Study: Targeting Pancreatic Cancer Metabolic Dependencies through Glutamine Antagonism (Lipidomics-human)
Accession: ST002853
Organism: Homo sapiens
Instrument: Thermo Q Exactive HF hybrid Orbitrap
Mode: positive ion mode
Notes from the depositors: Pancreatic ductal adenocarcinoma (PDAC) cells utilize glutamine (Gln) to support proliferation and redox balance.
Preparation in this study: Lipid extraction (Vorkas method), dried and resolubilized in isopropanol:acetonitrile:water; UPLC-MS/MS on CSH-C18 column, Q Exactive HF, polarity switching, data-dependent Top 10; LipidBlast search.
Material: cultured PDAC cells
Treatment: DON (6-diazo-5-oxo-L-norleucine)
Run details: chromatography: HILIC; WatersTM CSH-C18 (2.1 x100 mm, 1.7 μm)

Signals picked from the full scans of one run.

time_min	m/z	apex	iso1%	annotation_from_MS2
2.57	387.2787	4.4e5	39
2.57	449.2648	3.3e5	30
2.57	77.7265	3.0e5	-
2.57	256.8503	2.8e5	63
2.57	125.0000	2.7e5	-
2.57	453.4044	2.6e5	-
2.60	174.1277	1.7e7	11	2,2,4-Trimethyl-1,2-dihydroquinoline, C12H15N [M+H]+
2.60	326.3051	4.7e6	17
2.60	312.3258	2.5e6	20
2.60	310.3102	1.6e6	23
2.60	678.5059	1.6e6	40	PC 28:0, C36H72NO8P [M+H]+
2.60	308.2945	1.2e6	18
2.60	360.3258	1.2e6	24
2.60	350.3050	1.2e6	28
2.60	300.1986	1.1e6	31
2.60	371.2482	9.8e5	31
2.60	352.3206	9.1e5	23
2.60	320.2581	4.7e5	20
2.60	425.3733	4.4e5	33
2.60	782.5681	3.8e5	48
2.60	121.4430	3.6e5	-
2.60	336.3257	3.3e5	25
2.60	77.7253	3.2e5	-
2.60	717.5614	2.9e5	-
2.60	405.2896	2.8e5	25
2.60	121.4847	2.7e5	-
2.60	121.4642	2.5e5	-
2.60	384.7717	2.5e5	-
2.63	284.2946	4.2e6	16
2.63	393.2855	1.3e6	23
2.63	376.2589	7.9e5	20
2.63	369.3469	6.4e5	20
2.63	282.2788	6.2e5	22
2.63	371.1885	2.9e5	-
2.63	340.2844	2.9e5	-
2.63	277.2161	2.4e5	-
2.66	306.2789	1.0e6	24
2.66	703.5738	8.7e5	46
2.66	348.2893	8.2e5	28
2.66	307.2166	8.1e5	20
2.66	408.3678	4.7e5	17
2.66	121.4863	3.6e5	-
2.66	401.3411	3.5e5	-
2.66	121.4420	3.4e5	-
2.66	328.2478	3.1e5	-
2.66	416.2274	2.8e5	-
2.66	701.5584	2.7e5	44
2.66	298.2739	2.4e5	-
2.69	328.3208	9.1e6	16
2.69	270.2789	8.6e5	-
2.69	279.2317	7.0e5	20
2.69	391.3411	6.9e5	25
2.69	293.1906	6.1e5	34
2.69	133.0649	5.4e5	-
2.69	314.3050	4.2e5	19
2.69	277.7117	3.9e5	30
2.69	298.3103	3.3e5	26
2.69	430.2022	2.6e5	-
2.69	286.2374	2.4e5	-
2.72	300.2895	1.9e7	19
2.72	149.0233	1.8e7	7
2.72	223.0964	1.8e6	11
2.72	77.7485	2.9e5	-
2.72	121.0286	2.8e5	-
2.75	387.1800	2.8e7	24
2.75	331.2166	1.1e7	21
2.75	404.2065	1.0e7	18	C22H30NO6+
2.75	177.0546	6.5e6	8
2.75	105.0703	4.0e6	7	C8H9+
2.75	267.1226	2.7e6	10	C14H19O5+
2.75	272.2582	1.7e6	15
2.75	190.0499	1.4e6	9
2.75	316.1364	8.2e5	23
2.75	256.2633	6.8e5	16
2.75	281.1018	3.9e5	-
2.75	134.0964	3.6e5	-
2.75	258.2062	3.2e5	-
2.75	272.2007	2.5e5	-
2.75	93.0704	2.4e5	-
2.75	286.2739	2.4e5	-
2.77	243.1829	4.9e6	23
2.77	432.2376	2.7e6	22
2.77	121.0650	1.5e6	6
2.77	118.0654	7.3e5	8
2.77	119.0493	6.8e5	-
2.77	91.0548	5.8e5	-
2.77	177.1135	3.9e5	-
2.77	369.1695	3.6e5	-
2.77	121.4874	2.7e5	-
2.77	413.1758	2.7e5	-
2.80	288.1051	2.8e6	14	C16H18NO2S+
2.80	316.2116	2.4e6	14
2.80	309.1958	6.8e5	29
2.80	206.0669	3.2e5	-
2.80	335.2115	2.5e5	-
2.83	300.1593	1.1e7	17
2.83	116.0531	4.2e5	-
2.83	309.2270	2.7e5	-
2.86	295.1804	1.3e6	17	C19H23N2O+
2.86	199.1805	6.1e5	-
2.86	523.3579	4.6e5	-
2.89	304.1804	4.1e5	26
2.89	213.0911	3.9e5	-
2.91	229.1369	2.0e6	17	C11H21N2OS+
2.91	187.1264	8.8e5	-
2.93	225.1961	8.1e6	12	Dicyclohexylurea, C13H24N2O [M+H]+
2.93	522.3548	1.7e6	-	LPC 18:1, C26H52NO7P [M+H]+
2.93	251.1852	3.8e5	-
2.93	202.1226	3.7e5	-
2.93	194.1176	3.7e5	-
2.93	220.0461	3.4e5	-
2.93	480.3077	3.3e5	23
2.93	178.0355	2.6e5	-
2.95	351.1555	5.7e5	18
2.97	88.0222	6.8e5	-
2.97	508.3756	3.1e5	30
3.00	496.3393	3.2e6	22	LPC 16:0, C24H50NO7P [M+H]+
3.00	482.3598	7.7e5	24
3.00	494.3234	7.5e5	24
3.00	222.1125	6.1e5	-
3.02	213.1597	1.9e7	12	C11H21N2O2+
3.02	171.1492	1.3e7	9
3.02	468.3078	6.2e5	23
3.02	88.0763	5.3e5	-
3.02	130.0322	3.6e5	-
3.02	215.0961	2.5e5	-
3.04	217.1006	6.2e5	-
3.04	236.0740	3.1e5	-
3.06	226.1801	9.2e5	9
3.06	324.0832	4.1e5	-
3.08	244.1906	3.1e5	-
3.08	282.0727	2.8e5	16
3.11	221.0743	3.0e6	9	2-(4-Morpholinyl)benzothiazole, C11H12N2OS [M+H]+
3.11	184.0734	8.9e5	-
3.13	233.1107	1.4e6	11	N-Cyclohexyl-1,3-benzothiazol-2-amine, C13H16N2S [M+H]+
3.13	179.0638	4.7e5	-
3.17	201.1234	1.2e6	7
3.17	135.1017	5.6e5	-
3.19	344.2276	5.9e5	15
3.19	142.0976	2.4e5	-
3.21	157.1336	2.2e6	6	C8H17N2O+
3.21	156.1384	1.1e6	6
3.21	251.9810	3.1e5	-
3.23	283.1750	1.4e6	8
3.23	300.2016	1.1e6	9
3.23	159.1129	1.1e6	5	C7H15N2O2+
3.23	215.1391	3.7e5	9
3.26	194.1177	6.3e5	-
3.26	107.0496	2.6e5	-
3.29	302.1961	4.7e6	12
3.29	239.1488	3.2e6	7
3.29	192.1595	2.6e6	6	Triisopropanolamine, C9H21NO3 [M+H]+
3.29	239.1393	1.0e6	9
3.29	176.0741	4.7e5	-
3.29	256.1754	3.6e5	-
3.29	187.1442	2.8e5	-
3.31	195.1228	1.4e6	5
3.33	114.0917	9.7e5	-
3.35	300.9921	4.3e5	13
3.38	173.0744	7.0e5	4
3.38	213.0984	6.0e5	8
3.40	258.1489	1.0e6	12
3.40	117.1026	8.0e5	3
3.42	298.3468	1.1e6	14
3.42	247.1666	2.7e5	10
3.46	100.0762	4.2e5	5
3.49	143.1180	1.4e6	5
3.49	145.0972	5.1e5	-
3.49	142.0864	3.7e5	-
3.55	152.0166	5.8e5	5
3.55	190.0534	3.0e5	-
3.63	181.0261	2.0e6	5
3.63	236.0917	2.7e5	-
3.63	198.0527	2.6e5	-
3.72	167.9937	1.1e6	4
3.96	151.0326	4.2e5	4
4.03	206.1388	4.9e5	-
4.15	130.0865	2.4e5	-
4.28	131.0817	3.2e6	4
4.28	88.0764	1.9e6	4
4.31	89.0716	1.5e6	3
4.31	159.1129	8.0e5	4
4.44	123.0556	1.0e7	7
4.53	104.1075	6.2e5	-
4.60	167.0928	3.5e6	7
4.60	284.3310	9.1e5	-
4.60	217.1183	3.2e5	-
4.71	148.0427	4.0e5	-
4.71	176.0377	2.7e5	-
4.73	87.0924	3.9e5	-
4.91	130.0864	1.1e6	4
4.91	148.0969	6.0e5	4
4.98	223.9498	4.7e5	-
4.98	246.1699	2.4e5	10
5.00	202.1802	3.7e6	10	4-Hydroxy-1-(2-hydroxyethyl)-2,2,6,6-tetramethylpiperidine, C11H23NO2 [M+H]+
5.05	226.0532	3.4e5	-
5.16	170.0812	1.2e7	9
5.16	152.0707	2.2e6	6	C8H10NO2+
5.16	134.0602	4.9e5	5
5.18	124.0872	4.8e5	-
5.21	98.0718	2.3e5	-
5.27	271.0746	1.3e6	-
5.32	150.0551	1.2e6	6
5.32	168.0657	1.1e6	6
5.48	203.1027	2.8e5	-
5.59	232.1544	1.9e6	9	CAR 4:0, C11H21NO4 [M+H]+
5.68	144.9822	4.3e6	3
5.68	197.0598	5.4e5	-
5.82	268.1040	2.8e7	11
5.82	269.1017	3.0e5	-
5.86	136.0619	3.7e6	4
5.91	134.0272	3.3e6	3
5.91	88.0222	1.3e6	3
5.93	138.0342	1.6e6	-
5.95	91.0259	6.8e5	-
6.06	220.1180	1.3e7	10
6.06	150.1125	1.3e6	4
6.06	171.1492	6.7e5	-
6.06	202.1074	4.2e5	7
6.13	242.0998	1.4e6	-	C9H17NNaO5+
6.15	154.0611	8.6e6	6
6.22	185.1108	3.2e5	7
6.28	128.9537	5.3e5	-
6.31	90.0556	2.5e5	-
6.38	162.9845	3.7e5	-
6.44	166.0726	3.3e5	4
6.44	190.1075	2.5e5	-
6.49	218.1387	3.3e6	10
6.49	114.0666	1.2e6	3
6.61	241.1544	4.3e5	10
6.68	234.0769	2.4e6	5
6.68	215.1390	3.3e5	10
6.70	92.0375	6.5e5	-
6.75	149.0234	3.9e5	6
6.75	162.0761	2.5e5	-
6.77	120.0571	1.1e6	-
6.77	229.1544	3.2e5	13
6.79	210.0501	8.6e5	9
6.79	115.0869	2.4e5	-
6.81	166.1258	1.4e6	-
6.81	120.0579	1.2e6	12
6.81	121.4914	2.8e5	-
6.81	77.7524	2.3e5	-
6.84	120.1045	1.6e6	8
6.84	121.4474	2.7e5	-
6.86	103.0547	1.1e7	8
6.86	118.0655	4.7e6	7
6.86	107.0495	9.3e5	8
6.86	77.7516	2.4e5	-
6.86	77.7290	2.4e5	-
6.88	166.0862	1.5e8	11
6.88	120.0810	1.3e8	10
6.88	176.1134	2.7e7	-
6.88	129.1047	1.9e7	-
6.88	144.0808	2.0e6	7
6.88	175.1101	1.7e6	-
6.88	149.0597	1.5e6	7	C9H9O2+
6.88	131.0492	1.5e6	8
6.88	190.0862	6.0e5	12
6.88	167.0838	4.0e5	11
6.88	121.4898	2.9e5	-
6.90	212.0950	1.7e7	-	C7H18NO4S+
6.90	111.0814	1.6e6	-
6.90	128.1014	1.0e6	-
6.90	91.0548	1.0e6	-
6.90	188.0681	8.8e5	10
6.90	121.0780	3.5e5	-
6.90	124.0854	3.3e5	-
6.90	294.1542	2.4e5	-
6.92	121.4920	2.5e5	-
6.95	166.0479	1.4e6	-
6.95	214.0908	5.3e5	-
6.97	171.1128	1.4e6	-	C8H15N2O2+
6.97	114.0553	2.8e5	-
6.99	120.0579	4.0e5	-
7.01	120.0578	3.6e5	-
7.05	166.0489	2.9e5	-
7.14	139.0979	8.8e5	3
7.14	250.0507	4.6e5	-
7.14	124.0871	3.7e5	4
7.14	197.0598	2.8e5	12
7.14	112.0509	2.8e5	-
7.16	97.9919	5.0e5	-
7.16	128.9537	2.8e5	-
7.27	132.0741	3.4e5	-
7.29	132.1290	5.6e5	-
7.34	132.0746	8.7e5	6
7.40	132.0747	1.2e6	7
7.40	86.0828	4.7e5	-
7.40	209.0921	4.5e5	11
7.42	86.0826	5.3e5	-
7.42	86.1111	4.2e5	-
7.42	134.1062	3.7e5	5
7.42	138.1158	3.4e5	-
7.42	133.0990	2.5e5	-
7.45	132.1290	1.2e6	6
7.47	86.1115	5.1e5	-
7.47	85.0292	3.5e5	-
7.49	132.1293	9.8e5	7
7.49	86.0831	3.1e5	-
7.51	132.0753	8.5e5	-
7.51	132.1301	8.5e5	9
7.51	204.0714	3.7e5	-
7.53	156.0768	9.4e6	4
7.55	84.0451	1.0e6	4
7.55	204.1744	3.6e5	-
7.55	93.0453	2.6e5	-
7.57	130.0501	6.0e6	4
7.57	213.0984	9.2e5	-
7.59	204.1231	6.1e7	10	Acetylcarnitine, C9H17NO4 [M+H]+
7.59	197.0599	2.3e5	-
7.61	85.0291	6.5e5	3
7.63	204.0718	3.1e5	21
7.65	137.0459	5.3e6	4
7.65	291.0697	2.6e6	-
7.67	307.0435	5.6e5	9
7.67	269.0876	4.0e5	12
7.74	112.0509	9.1e5	3
7.74	86.1115	6.2e5	-
7.76	235.0923	3.6e5	10
7.78	86.1119	6.2e5	6
7.78	176.0659	3.3e5	7
7.78	189.0870	3.0e5	-
7.80	366.1865	1.1e6	14
7.80	103.0507	7.2e5	-
7.82	132.1021	1.0e8	7
7.82	86.0971	5.8e7	0
7.82	257.0742	4.5e6	5
7.82	87.1004	3.9e6	2
7.82	69.0707	9.3e5	5
7.82	80.0502	2.6e5	-
7.85	139.1191	1.2e7	-
7.85	92.1108	7.3e6	-
7.85	273.0479	1.1e6	6
7.85	133.0991	2.7e5	-
7.87	118.0866	1.6e7	5
7.87	132.0752	1.1e6	9
7.87	132.1302	9.5e5	-
7.87	86.1116	6.5e5	6
7.87	87.0941	2.4e5	-
7.91	132.0746	1.2e6	8
7.91	86.0826	8.1e5	-
7.93	88.0763	1.5e7	4
7.93	187.0714	4.8e5	-
7.98	106.0503	5.1e5	-
7.98	86.0830	3.2e5	-
8.00	148.0605	8.0e5	4
8.02	150.0245	5.1e5	-
8.05	150.0924	5.3e5	-
8.05	194.0223	2.3e5	-
8.07	87.0270	6.2e5	-
8.07	150.0260	5.4e5	6
8.07	198.1966	3.7e5	11
8.07	133.0598	3.1e5	-
8.07	107.0658	2.5e5	-
8.07	156.1077	2.3e5	-
8.10	150.0584	5.9e7	6	Methionine, C5H11NO2S [M+H]+
8.10	133.0319	2.4e7	5	C5H9O2S+
8.10	156.0722	2.0e7	0
8.10	138.0486	7.2e6	14
8.10	104.0533	6.2e6	3
8.10	109.0637	1.9e6	-
8.10	102.0555	9.7e5	3
8.10	155.0689	7.2e5	-
8.10	151.0579	3.5e5	-
8.10	148.0429	3.4e5	-
8.15	205.0972	1.6e7	12	Tryptophan, C11H12N2O2 [M+H]+
8.15	227.0790	2.2e6	7
8.15	133.0593	2.5e5	-
8.17	188.0706	2.5e7	12
8.17	234.0770	1.8e6	4
8.17	146.0601	1.4e6	6
8.17	159.0917	9.0e5	7
8.17	118.0655	7.4e5	5
8.17	144.0809	6.4e5	9
8.17	250.0508	4.1e5	-
8.17	132.0812	3.9e5	8
8.17	243.0528	3.2e5	13
8.17	249.0608	3.1e5	10
8.30	157.0609	2.9e6	4
8.30	111.0557	4.0e5	-
8.30	241.0930	3.1e5	8
8.36	266.0747	1.1e6	5
8.41	112.0510	3.9e6	3
8.41	244.0928	9.8e5	5
8.43	194.0484	4.0e5	-
8.50	144.0657	1.5e7	7
8.50	98.0606	9.5e6	6
8.50	116.0710	2.7e6	4
8.50	80.0503	3.0e5	6
8.52	172.0718	4.9e5	3
8.57	197.0599	2.5e5	10
8.59	128.9538	4.1e5	-
8.73	104.0711	8.6e5	-
8.73	232.0929	2.6e5	7
8.77	280.1502	7.8e6	9
8.80	217.0819	2.0e6	5
8.80	259.0781	3.6e5	8
8.80	274.0513	3.4e5	-
8.80	252.1192	3.0e5	7
